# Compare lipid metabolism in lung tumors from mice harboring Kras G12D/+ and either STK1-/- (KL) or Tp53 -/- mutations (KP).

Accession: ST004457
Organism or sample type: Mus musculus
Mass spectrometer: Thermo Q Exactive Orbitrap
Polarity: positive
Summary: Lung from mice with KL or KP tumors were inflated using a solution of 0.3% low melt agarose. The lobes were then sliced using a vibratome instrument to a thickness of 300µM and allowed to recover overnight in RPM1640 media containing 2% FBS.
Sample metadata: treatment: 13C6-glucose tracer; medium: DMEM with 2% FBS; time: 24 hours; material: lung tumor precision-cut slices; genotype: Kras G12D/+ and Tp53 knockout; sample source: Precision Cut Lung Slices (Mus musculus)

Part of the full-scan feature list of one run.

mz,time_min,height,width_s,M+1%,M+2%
1474.981,15.78,2.5e6,9,-,-
793.710,15.78,1.1e6,13,-,-
947.710,15.78,6.7e5,9,-,-
796.720,15.79,1.1e6,14,41,-
814.671,15.80,3.6e6,6,-,-
943.715,15.80,2.1e6,25,-,-
964.808,15.80,9.8e5,19,-,-
902.741,15.80,6.9e5,9,-,-
706.538,15.80,6.2e5,49,50,-
1782.479,15.80,7.6e5,12,85,-
905.756,15.80,6.9e5,9,-,-
953.798,15.81,8.1e5,9,-,-
947.770,15.82,1.8e6,26,-,-
928.744,15.83,7.2e6,23,-,-
960.801,15.84,2.1e6,19,69,-
944.718,15.84,1.3e6,19,-,-
1703.508,15.85,8.0e5,20,-,-
941.829,15.85,6.5e5,23,-,-
1708.464,15.86,8.2e5,8,105,-
939.860,15.86,8.2e5,14,-,-
936.850,15.86,7.4e5,15,-,-
938.856,15.86,7.1e5,11,-,-
932.837,15.87,5.3e6,24,-,-
957.849,15.87,4.4e6,87,44,-
824.656,15.87,1.2e6,8,71,-
952.797,15.87,1.1e6,13,-,-
868.761,15.87,6.5e5,7,63,-
625.519,15.87,2.5e6,18,-,-
751.716,15.87,2.0e6,30,-,-
938.817,15.87,9.8e5,18,-,-
941.868,15.87,7.6e5,15,-,-
937.854,15.89,7.8e5,20,-,-
984.799,15.89,7.5e5,19,-,-
962.806,15.89,7.0e5,16,-,-
946.768,15.90,5.1e6,24,-,-
750.712,15.90,3.8e6,29,-,-
933.839,15.90,1.8e6,17,51,-
744.650,15.90,9.8e5,7,59,-
680.634,15.90,9.7e5,10,51,-
626.522,15.90,9.1e5,19,-,-
